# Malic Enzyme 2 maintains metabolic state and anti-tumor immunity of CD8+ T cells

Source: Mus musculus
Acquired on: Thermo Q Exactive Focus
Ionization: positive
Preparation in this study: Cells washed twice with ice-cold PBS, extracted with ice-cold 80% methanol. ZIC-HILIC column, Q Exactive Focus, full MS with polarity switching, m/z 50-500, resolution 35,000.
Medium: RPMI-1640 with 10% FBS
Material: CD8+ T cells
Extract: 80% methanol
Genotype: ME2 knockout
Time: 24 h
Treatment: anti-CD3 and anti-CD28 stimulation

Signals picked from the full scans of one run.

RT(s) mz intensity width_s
123 311.126 2.8e6 8
143 149.023 3.7e7 5
143 663.454 1.5e7 6
143 680.480 3.4e6 8
144 391.284 1.2e8 5
144 149.023 3.9e7 5
144 413.266 2.5e7 6
144 803.543 9.0e6 5
144 460.415 7.3e6 5
144 798.587 6.3e6 5
144 429.240 5.9e6 5
144 279.159 5.6e6 8
144 637.305 4.6e6 5
144 654.332 2.6e6 6
145 425.377 6.7e6 7
145 449.337 2.8e6 6
149 338.341 1.6e7 8
149 163.148 5.2e6 7
149 181.159 4.8e6 5
149 408.308 4.5e6 5
149 245.174 2.7e6 6
150 485.289 1.6e8 7
150 502.316 1.0e8 7
150 226.180 4.4e7 6
150 228.196 4.1e7 6
150 507.271 4.0e7 5
150 244.191 2.4e7 5
150 209.153 2.2e7 6
150 543.343 1.4e7 7
150 523.245 1.2e7 5
150 173.132 1.2e7 6
150 986.598 1.1e7 5
150 191.143 1.1e7 5
150 198.185 9.8e6 5
150 337.201 9.5e6 7
150 208.169 8.2e6 6
150 133.101 6.0e6 7
150 530.347 4.6e6 7
150 870.608 4.5e6 5
150 189.112 4.3e6 6
150 771.645 4.1e6 4
150 193.159 3.9e6 5
150 81.070 3.3e6 6
150 211.169 3.2e6 6
150 95.085 3.1e6 6
150 171.101 3.0e6 7
150 444.379 3.0e6 6
150 175.148 2.8e6 5
150 991.553 2.7e6 5
152 376.259 4.6e7 5
152 149.096 2.7e6 6
153 393.286 2.4e7 5
153 352.321 2.6e6 7
154 119.086 1.6e7 3
154 135.080 8.3e6 3
156 415.211 4.6e8 6
156 432.238 1.9e8 6
156 846.442 4.2e7 5
156 437.193 3.4e7 24
156 119.086 2.8e7 5
156 281.138 2.3e7 6
156 135.080 1.3e7 5
156 295.117 5.5e6 6
156 851.397 5.5e6 5
156 397.200 4.8e6 6
157 474.268 3.9e6 25
157 488.358 3.2e6 5
158 916.520 8.3e6 16
158 272.258 4.3e6 4
158 144.982 3.0e6 86
160 149.023 7.7e6 11
160 532.384 4.3e6 6
160 193.159 2.5e6 19
161 228.196 3.8e7 19
161 543.343 4.7e6 7
161 211.169 2.8e6 18
161 133.101 2.6e6 8
162 576.410 6.5e6 5
163 917.523 5.0e6 16
163 130.159 2.6e6 37
164 620.437 6.4e6 14
165 316.321 9.8e6 5
166 135.080 9.7e6 5
166 664.463 6.8e6 12
166 460.269 5.0e6 25
166 149.023 4.8e6 7
166 415.230 2.5e6 15
167 135.080 9.5e6 13
167 355.063 3.0e6 15
169 288.290 2.0e7 9
169 119.086 1.8e7 4
171 119.086 1.9e7 4
173 119.086 1.5e7 4
173 708.489 5.4e6 11
174 453.167 1.1e7 25
174 752.515 5.2e6 9
174 335.106 3.5e7 5
174 160.043 2.0e7 5
174 176.070 1.8e7 5
174 357.088 8.2e6 5
174 796.542 4.3e6 6
175 840.568 2.6e6 5
176 464.283 3.6e6 4
178 356.352 8.6e6 5
179 330.336 3.3e7 5
179 309.127 2.8e7 4
179 316.321 1.6e7 5
179 358.368 5.8e6 4
179 766.539 3.2e6 5
180 274.274 3.5e8 4
180 782.569 2.6e8 5
180 808.585 1.4e8 5
180 302.305 1.2e8 4
180 806.569 6.6e7 5
180 810.600 6.5e7 5
180 758.569 6.1e7 5
180 288.289 5.3e7 4
180 732.554 4.4e7 5
180 834.600 3.8e7 5
180 780.553 3.4e7 5
180 832.585 3.2e7 5
180 858.600 3.0e7 5
180 760.585 3.0e7 5
180 754.538 1.8e7 5
180 756.554 1.6e7 5
180 318.300 1.4e7 4
180 830.569 1.4e7 5
180 768.590 1.4e7 5
180 794.605 1.4e7 5
180 86.952 1.3e7 5
180 706.538 1.3e7 5
180 730.538 1.2e7 5
180 856.584 9.5e6 5
180 886.632 8.4e6 5
180 704.522 8.0e6 5
180 768.554 7.8e6 5
180 804.552 7.7e6 6
180 792.590 7.6e6 5
180 89.843 6.8e6 5
180 87.064 6.1e6 5
180 346.331 4.7e6 4
180 796.585 4.7e6 5
180 882.600 4.3e6 6
180 794.571 4.3e6 5
180 854.569 4.1e6 5
180 818.606 3.3e6 5
180 184.073 3.3e6 5
180 778.538 3.3e6 5
180 89.954 3.2e6 5
180 89.619 3.1e6 5
180 766.574 3.1e6 5
180 740.523 3.1e6 5
180 90.067 3.1e6 5
180 678.506 3.0e6 5
180 764.522 3.0e6 5
180 84.285 2.9e6 5
180 712.528 2.9e6 5
180 664.527 2.8e6 5
180 884.617 2.7e6 5
180 740.558 2.6e6 5
181 496.339 2.6e7 4
181 290.269 2.6e7 5
181 524.371 2.4e7 4
181 400.342 1.1e7 4
181 522.355 8.7e6 4
181 482.324 6.1e6 4
181 746.570 4.2e6 5
181 426.357 3.7e6 4
181 701.559 3.2e6 5
181 703.575 3.1e6 5
182 246.243 2.1e7 5
182 382.440 1.1e7 5
182 262.237 3.0e6 5
184 332.331 8.1e6 5
184 543.343 3.6e6 9
185 304.300 5.5e7 5
185 437.193 2.0e7 10
185 453.167 1.1e7 11
186 473.264 4.0e7 12
186 460.269 5.2e6 12
191 258.279 3.5e6 9
195 230.248 8.4e6 10
207 309.127 5.0e6 6
207 338.342 2.6e6 13
208 226.180 4.3e6 5
278 832.585 2.6e6 13
280 834.601 4.7e6 12
283 836.616 2.7e6 14
284 808.585 1.6e7 13
284 806.569 6.3e6 10
286 810.600 1.6e7 13
286 768.590 3.0e6 12
286 780.554 2.9e6 11
287 782.569 4.0e7 10
293 784.583 9.0e6 15
295 786.601 4.1e6 15
297 758.569 1.0e7 12
299 760.585 9.4e6 15
301 761.588 4.3e6 16
302 732.554 8.1e6 11
